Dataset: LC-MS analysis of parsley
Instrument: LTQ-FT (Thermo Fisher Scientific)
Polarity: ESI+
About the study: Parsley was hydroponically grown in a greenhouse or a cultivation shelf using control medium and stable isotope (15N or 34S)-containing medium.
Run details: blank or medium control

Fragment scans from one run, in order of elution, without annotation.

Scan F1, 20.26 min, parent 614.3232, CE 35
{"mz_values": [524.0180,534.3493,557.2098,567.8248,572.7967,595.3787,596.0351], "intensity_values": [0.863,0.911,0.294,0.600,0.499,1.000,0.907]}

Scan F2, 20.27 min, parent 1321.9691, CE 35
{"mz_values": [442.0186,463.0471,555.2091,767.0918,878.0751,878.9539,964.0770,966.3289,969.9633,978.1603,979.2323,990.2424,1070.1421,1078.1947,1090.0933,1091.3828,1190.1854,1191.1071], "intensity_values": [0.041,0.034,0.035,0.044,0.148,0.048,0.033,0.112,0.039,0.275,0.119,0.252,0.077,0.243,0.612,0.039,1.000,0.037]}

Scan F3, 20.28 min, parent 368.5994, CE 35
{"mz_values": [196.1865,230.8155,235.0697,255.0972,262.2254,280.8072,305.1628,312.2180,322.2073,323.0746,324.9468,327.0560,328.0331,345.2829,345.9749,349.9495,350.9185,353.8705], "intensity_values": [0.047,0.044,0.049,0.053,0.213,0.065,0.098,0.168,0.311,0.038,0.077,1.000,0.158,0.128,0.060,0.229,0.197,0.039]}

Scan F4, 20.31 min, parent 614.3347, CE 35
{"mz_values": [287.2078,328.9913,337.2233,352.1799,359.1400,429.9637,461.9238,498.8628,541.0182,563.6125,567.7827,572.9102,589.9437,592.8306,594.6537,596.0640,597.9287,599.5169], "intensity_values": [0.178,0.076,0.103,0.165,0.130,0.239,0.117,0.178,0.055,0.206,0.699,0.410,0.550,0.160,0.429,1.000,0.264,0.215]}

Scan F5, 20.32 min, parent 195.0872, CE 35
{"mz_values": [89.0129,110.0357,133.0610,138.0453,151.1035,167.1267,176.8813], "intensity_values": [0.045,0.024,0.034,1.000,0.065,0.022,0.746]}

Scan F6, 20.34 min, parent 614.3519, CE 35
{"mz_values": [285.1650,296.8403,543.2465,566.9861,567.7820,568.6331,569.7595,572.4357,573.1713,575.1327,583.9903,593.6445,595.8737,597.1224], "intensity_values": [0.350,0.135,0.349,0.167,0.538,0.525,0.214,0.245,0.284,0.162,0.788,0.227,0.143,1.000]}

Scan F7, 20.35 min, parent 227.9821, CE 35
{"mz_values": [186.9310,204.9323,210.0521,212.1360], "intensity_values": [1.000,0.038,0.154,0.068]}

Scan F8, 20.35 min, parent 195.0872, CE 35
{"mz_values": [88.9797,109.9816,133.0508,138.0282,151.0741,163.0814,176.8808], "intensity_values": [0.041,0.025,0.044,1.000,0.044,0.022,0.675]}

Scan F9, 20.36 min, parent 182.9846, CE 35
{"mz_values": [141.8925,164.9823], "intensity_values": [1.000,0.024]}

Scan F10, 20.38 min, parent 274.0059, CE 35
{"mz_values": [146.0503,174.1742,176.9549,199.0916,200.1052,201.9209,211.2117,213.1690,229.9724,230.8668,232.8829,238.0443,245.2698,245.9741,250.8629,256.3134,257.2861,257.8923], "intensity_values": [0.074,0.141,0.067,0.084,0.197,0.203,0.144,0.078,0.271,0.074,1.000,0.095,0.472,0.150,0.308,0.222,0.260,0.085]}

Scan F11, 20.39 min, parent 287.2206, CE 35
{"mz_values": [125.0818,153.0732,162.9607,171.0862,175.0541,189.0672,198.0652,199.1448,223.0382,225.0184,226.2298,231.2715,251.0257,255.1900,259.3074,261.7839,270.0885,271.0565], "intensity_values": [0.180,0.122,0.373,0.111,0.249,0.101,0.124,0.464,0.331,1.000,0.226,0.373,0.118,0.097,0.119,0.122,0.502,0.538]}

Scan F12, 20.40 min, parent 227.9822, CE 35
{"mz_values": [109.0240,186.9501,210.1034,211.9293], "intensity_values": [0.022,1.000,0.123,0.030]}
